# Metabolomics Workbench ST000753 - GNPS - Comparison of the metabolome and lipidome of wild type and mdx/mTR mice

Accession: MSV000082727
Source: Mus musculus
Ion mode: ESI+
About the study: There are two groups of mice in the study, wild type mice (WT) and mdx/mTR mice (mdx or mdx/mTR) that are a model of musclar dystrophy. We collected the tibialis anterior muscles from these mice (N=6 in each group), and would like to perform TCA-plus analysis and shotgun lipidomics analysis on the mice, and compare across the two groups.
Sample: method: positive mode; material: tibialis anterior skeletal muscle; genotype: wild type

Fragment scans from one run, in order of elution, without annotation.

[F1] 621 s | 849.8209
mass: 239.236, 263.237, 264.241, 313.273, 314.278, 547.471, 548.476, 549.487, 550.490, 551.502, 552.505, 575.501, 576.505, 577.517, 578.519, 603.534, 604.538, 814.736, 832.748, 847.063
relative abundance: 320, 511, 263, 338, 210, 230, 363, 3096, 4595, 4463, 5928, 7275, 10000, 2847, 4500, 417, 1063, 222, 919, 425

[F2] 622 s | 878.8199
mass: 265.249, 575.501, 576.506, 577.511, 578.515, 579.521, 580.529, 581.529, 601.515, 602.523, 603.525, 604.530, 605.534, 606.546, 607.545, 843.764, 861.773, 875.995
relative abundance: 238, 600, 2917, 6984, 10000, 9179, 5503, 3463, 250, 1688, 4562, 7280, 5911, 1835, 1275, 347, 2594, 253

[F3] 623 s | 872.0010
mass: 184.071, 572.466, 573.485, 574.478, 574.502, 575.478, 575.495, 575.522, 577.511, 598.508, 599.492, 599.523, 600.505, 601.523, 603.530, 784.577, 853.865, 854.733, 855.722
relative abundance: 570, 2008, 7373, 4217, 7712, 1678, 5228, 5035, 2691, 1370, 2741, 3426, 8912, 10000, 688, 3135, 4907, 8997, 1638

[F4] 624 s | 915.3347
mass: 609.867, 610.872, 611.878, 612.884, 613.891, 614.894, 912.412, 915.332
relative abundance: 901, 6372, 6587, 4778, 2101, 303, 155, 10000

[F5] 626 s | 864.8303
mass: 549.483, 550.492, 551.493, 562.492, 563.503, 564.506, 565.510, 566.521, 567.526, 575.501, 576.507, 577.513, 578.522, 579.525, 589.518, 590.523, 591.526, 592.536, 593.539, 603.534, 604.537, 605.540, 619.560, 847.763
relative abundance: 307, 544, 572, 207, 3297, 9137, 10000, 1741, 1731, 871, 3220, 4646, 4042, 4710, 1731, 6195, 7709, 1823, 2161, 617, 2737, 3727, 212, 1175

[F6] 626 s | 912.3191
mass: 591.533, 603.519, 606.854, 607.850, 608.858, 609.865, 610.870, 611.876, 612.882, 613.526, 613.888, 625.527, 639.532, 895.762, 905.754, 912.315
relative abundance: 282, 70, 103, 1780, 2209, 1962, 1353, 981, 615, 89, 251, 51, 57, 74, 222, 10000

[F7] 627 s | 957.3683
mass: 59.063, 577.536, 625.511, 675.564, 699.516, 940.812, 957.364
relative abundance: 289, 96, 92, 84, 97, 139, 10000

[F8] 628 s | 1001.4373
mass: 102.128, 118.088, 119.027, 356.083, 431.078, 577.519, 603.537, 612.871, 655.546, 829.703, 855.720, 855.739, 856.742, 867.739, 894.781, 905.738, 905.763, 907.757, 919.268, 919.281, 919.756, 919.812, 920.625, 941.729, 943.768, 984.820, 998.217, 1001.435
relative abundance: 2395, 276, 904, 166, 122, 117, 431, 145, 162, 253, 257, 428, 343, 575, 1400, 382, 382, 764, 266, 444, 2366, 473, 266, 269, 989, 184, 277, 10000

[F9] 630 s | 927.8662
mass: 289.253, 315.268, 339.288, 340.291, 577.519, 578.522, 580.537, 599.501, 600.504, 601.518, 602.520, 603.534, 604.538, 605.550, 606.553, 625.518, 626.522, 627.535, 628.538, 629.550, 630.553, 631.565, 632.567, 653.547, 654.554, 892.780, 910.795, 924.856
relative abundance: 333, 516, 623, 326, 3027, 4600, 367, 867, 1697, 1117, 2111, 2858, 4967, 364, 721, 791, 1370, 4498, 9020, 2017, 3985, 306, 767, 1942, 4610, 1133, 10000, 405

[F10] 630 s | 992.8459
mass: 133.985, 551.504, 577.512, 578.521, 693.576, 719.608, 856.751, 881.766, 907.759, 907.800, 931.710, 932.729, 933.714, 933.749, 975.687, 975.765, 992.851
relative abundance: 262, 507, 625, 816, 216, 276, 541, 275, 2348, 1323, 565, 10000, 691, 408, 450, 674, 9089

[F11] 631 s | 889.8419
mass: 263.234, 339.288, 573.488, 574.490, 575.500, 576.507, 578.520, 587.497, 588.507, 589.517, 590.521, 591.531, 592.536, 601.520, 602.521, 603.532, 604.535, 615.528, 616.535, 617.544, 618.550, 854.777, 872.779
relative abundance: 280, 227, 224, 404, 1584, 2941, 485, 373, 840, 5414, 10000, 4133, 7519, 3078, 6744, 1704, 3562, 1513, 3121, 348, 936, 314, 2429

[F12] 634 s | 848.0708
mass: 237.222, 547.469, 547.487, 548.471, 549.483, 549.506, 549.524, 550.494, 551.496, 552.520, 562.517, 573.476, 573.513, 574.486, 575.506, 576.506, 577.517, 577.546, 601.520, 602.519, 602.539, 760.563, 760.580, 812.802, 829.852, 830.716, 830.823, 830.846
relative abundance: 608, 2088, 480, 3864, 3737, 1111, 444, 5372, 1335, 1559, 449, 3328, 492, 6284, 10000, 8681, 2581, 607, 930, 1241, 814, 523, 1307, 450, 546, 1547, 410, 2640

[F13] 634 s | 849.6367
mass: 549.486, 550.490, 551.500, 552.509, 575.504, 576.506, 577.518, 578.524, 604.543, 832.758, 849.631
relative abundance: 2102, 3774, 2594, 2699, 4354, 10000, 3226, 3286, 501, 401, 366

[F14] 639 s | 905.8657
mass: 59.063, 575.502, 576.506, 577.514, 578.520, 579.524, 601.519, 602.520, 603.528, 604.535, 605.542, 606.547, 607.555, 608.560, 630.552, 631.559, 632.567, 870.787, 888.799, 902.919
relative abundance: 381, 422, 712, 624, 822, 305, 405, 1847, 4613, 7679, 9979, 10000, 2924, 2671, 260, 897, 1461, 236, 1549, 254

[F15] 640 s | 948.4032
mass: 603.534, 610.879, 611.878, 612.883, 613.870, 613.892, 642.931, 643.932, 644.944, 645.947, 828.543, 931.736, 945.370, 948.396
relative abundance: 115, 74, 745, 817, 81, 209, 145, 2007, 1687, 569, 57, 98, 51, 10000

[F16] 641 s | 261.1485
mass: 98.978, 99.980, 141.001, 159.036, 159.999, 160.035, 242.971
relative abundance: 10000, 3754, 5939, 3942, 791, 5539, 3900

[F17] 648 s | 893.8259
mass: 565.519, 566.524, 577.516, 578.522, 580.528, 591.533, 592.538, 593.548, 594.555, 605.550, 606.552, 611.555, 619.564, 620.570, 806.556, 828.681, 858.703, 876.799, 883.778, 890.973, 893.834
relative abundance: 62, 132, 492, 984, 58, 366, 714, 752, 1360, 421, 772, 75, 473, 1284, 74, 105, 111, 63, 57, 63, 10000

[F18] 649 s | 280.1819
mass: 121.028, 122.031, 149.023, 150.026, 205.086, 206.089
relative abundance: 450, 319, 10000, 9819, 671, 1820

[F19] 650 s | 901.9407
mass: 265.253, 574.508, 579.532, 580.541, 581.122, 600.507, 601.519, 602.521, 603.535, 604.536, 866.806, 884.769, 884.801, 898.873
relative abundance: 209, 298, 1423, 205, 203, 385, 5258, 10000, 2253, 4208, 250, 867, 628, 204

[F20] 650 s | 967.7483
mass: 116.147, 118.086, 119.027, 579.535, 866.819, 871.748, 871.789, 872.812, 873.751, 873.792, 907.800, 909.771, 909.800, 909.813, 909.853, 950.010, 950.824, 950.907
relative abundance: 273, 1809, 3386, 5695, 10000, 1182, 831, 665, 327, 499, 339, 1789, 570, 503, 382, 347, 347, 434

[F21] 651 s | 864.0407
mass: 563.541, 564.539, 564.584, 566.547, 576.498, 577.519, 578.524, 579.537, 589.553, 590.556, 591.542, 592.572, 604.537, 618.592, 806.562, 810.844, 846.800, 861.065
relative abundance: 3521, 7558, 229, 301, 287, 1404, 2012, 660, 4230, 10000, 201, 313, 447, 250, 302, 235, 2410, 202

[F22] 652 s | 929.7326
mass: 601.515, 602.529, 630.555, 632.567, 871.773, 929.731
relative abundance: 98, 119, 216, 113, 4607, 10000

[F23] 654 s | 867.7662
mass: 253.252, 579.533, 580.537, 865.044
relative abundance: 211, 7395, 10000, 232

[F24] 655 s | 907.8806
mass: 59.063, 551.504, 552.508, 577.519, 578.520, 579.534, 580.536, 605.550, 606.553, 607.566, 608.567, 633.579, 634.584, 890.824, 904.942
relative abundance: 426, 463, 735, 1216, 2276, 1466, 2838, 5122, 10000, 2599, 5202, 2463, 5821, 407, 301

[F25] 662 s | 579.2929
mass: 301.140, 579.289
relative abundance: 10000, 1932

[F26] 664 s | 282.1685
mass: 59.051, 88.115, 121.028, 123.036, 124.035, 149.022, 150.026, 151.029, 152.029, 162.005, 180.976, 198.118, 206.087, 206.093, 207.091, 208.092, 222.008, 265.161
relative abundance: 336, 685, 357, 539, 289, 3008, 5371, 10000, 5747, 289, 1766, 205, 349, 372, 1447, 2174, 217, 238

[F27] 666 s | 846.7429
mass: 519.514, 547.471, 549.488, 551.497, 559.538, 561.553, 573.491, 573.560, 574.481, 575.505, 575.578, 587.567, 589.596, 601.510, 661.614, 759.582, 788.622, 811.698, 829.734, 829.788, 829.869
relative abundance: 668, 3743, 5298, 363, 290, 353, 5366, 831, 287, 10000, 654, 1032, 305, 1291, 765, 402, 385, 449, 1159, 655, 1668

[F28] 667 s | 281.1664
mass: 121.026, 122.032, 123.035, 149.023, 150.026, 151.027, 205.087, 206.090, 207.090, 281.165
relative abundance: 305, 291, 287, 5840, 7744, 10000, 464, 835, 2115, 2979

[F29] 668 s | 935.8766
mass: 551.505, 552.507, 577.510, 578.516, 579.533, 580.541, 590.585, 605.549, 606.548, 607.552, 607.573, 608.568, 608.602, 633.562, 633.586, 634.585, 635.597, 636.596, 661.611, 662.613, 877.710, 918.836, 935.881
relative abundance: 323, 413, 136, 207, 138, 174, 100, 247, 372, 76, 82, 224, 52, 56, 272, 590, 290, 456, 465, 1192, 73, 67, 10000

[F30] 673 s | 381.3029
mass: 60.083, 102.128, 103.131
relative abundance: 323, 10000, 4170

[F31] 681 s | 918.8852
mass: 577.517, 591.568, 603.533, 617.576, 619.599, 645.617, 647.627, 659.599, 673.639, 901.858, 918.876
relative abundance: 649, 6191, 137, 164, 3630, 3340, 303, 926, 256, 1348, 10000

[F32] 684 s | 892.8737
mass: 549.484, 563.532, 565.560, 577.521, 591.570, 593.586, 605.554, 619.599, 621.622, 647.631, 827.659, 834.600, 857.710, 857.908, 875.851
relative abundance: 268, 222, 468, 1254, 899, 5364, 330, 10000, 794, 797, 542, 640, 722, 220, 1694

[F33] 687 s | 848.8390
mass: 505.496, 507.511, 519.513, 521.529, 533.530, 549.486, 549.560, 551.501, 561.557, 563.577, 574.495, 575.501, 575.576, 576.508, 577.517, 577.589, 589.588, 591.608, 603.536, 603.613, 831.840, 848.841
relative abundance: 365, 86, 595, 164, 896, 1138, 356, 753, 277, 206, 94, 2754, 723, 85, 1099, 3855, 596, 260, 162, 238, 324, 10000

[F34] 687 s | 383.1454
mass: 301.140, 383.142
relative abundance: 10000, 1118

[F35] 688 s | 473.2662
mass: 59.062, 80.949, 88.112, 195.006, 211.003, 218.950, 301.139, 315.173, 341.150, 357.141, 378.923, 386.257, 391.038, 413.261, 413.322, 414.264, 415.040, 415.104, 415.278, 471.749, 473.263
relative abundance: 1096, 87, 551, 81, 63, 172, 126, 52, 107, 220, 142, 86, 58, 1814, 89, 207, 178, 59, 89, 95, 10000

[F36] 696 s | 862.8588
mass: 519.516, 521.528, 533.530, 535.558, 547.546, 561.562, 563.580, 575.577, 577.591, 589.587, 591.605, 603.609, 605.622, 845.838, 862.858
relative abundance: 462, 143, 1476, 116, 295, 128, 424, 218, 287, 837, 5610, 250, 233, 222, 10000

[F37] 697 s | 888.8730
mass: 533.526, 545.522, 547.549, 559.547, 561.556, 589.512, 589.591, 591.602, 601.591, 603.609, 617.623, 631.632, 871.859, 871.914, 888.872
relative abundance: 761, 173, 362, 186, 469, 96, 1199, 146, 117, 376, 3774, 103, 322, 183, 10000

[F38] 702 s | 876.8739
mass: 519.510, 521.527, 533.528, 535.544, 547.543, 549.559, 561.560, 563.575, 575.501, 575.578, 576.504, 577.516, 577.590, 578.520, 579.529, 589.591, 591.607, 602.522, 603.533, 603.606, 604.536, 605.546, 605.620, 617.622, 619.636, 631.639, 859.850, 876.867
relative abundance: 108, 122, 895, 302, 665, 282, 511, 81, 213, 159, 216, 2842, 1022, 121, 199, 853, 540, 135, 1534, 1058, 57, 111, 2834, 420, 115, 63, 466, 10000

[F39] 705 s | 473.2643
mass: 59.062, 88.112, 102.127, 195.005, 226.990, 301.142, 357.147, 412.992, 413.264, 414.266, 415.106, 415.279, 438.373, 456.339, 473.266
relative abundance: 1237, 389, 56, 56, 64, 226, 260, 51, 2322, 305, 51, 188, 52, 80, 10000

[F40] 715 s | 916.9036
mass: 533.527, 545.528, 547.545, 559.544, 561.558, 573.560, 575.577, 587.575, 589.589, 601.592, 603.607, 612.888, 617.622, 619.633, 629.622, 631.638, 643.634, 645.653, 659.676, 899.911, 916.902
relative abundance: 182, 78, 156, 193, 611, 427, 336, 193, 377, 62, 164, 99, 1793, 101, 79, 382, 88, 1703, 63, 642, 10000

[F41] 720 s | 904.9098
mass: 533.530, 535.543, 547.542, 549.559, 561.560, 563.576, 575.575, 577.524, 577.590, 589.592, 591.606, 603.534, 603.605, 604.536, 605.546, 605.622, 617.624, 619.638, 631.570, 631.638, 633.654, 645.655, 887.670, 887.889, 904.903
relative abundance: 133, 94, 367, 269, 1727, 236, 1097, 54, 175, 529, 131, 269, 128, 292, 553, 1705, 594, 383, 52, 662, 688, 192, 65, 452, 10000

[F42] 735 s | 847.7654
mass: 547.468, 548.475, 549.486, 550.488, 552.503, 573.485, 574.489, 575.503, 576.505, 601.514, 602.517, 662.615, 743.457, 760.586, 787.396, 789.608, 812.853, 830.729, 830.878, 847.756
relative abundance: 312, 574, 439, 850, 64, 422, 1009, 775, 1572, 144, 255, 270, 89, 317, 57, 143, 116, 224, 296, 10000

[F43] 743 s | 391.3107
mass: 71.087, 113.133, 149.023, 167.033, 261.148, 279.159
relative abundance: 316, 285, 10000, 1473, 274, 945
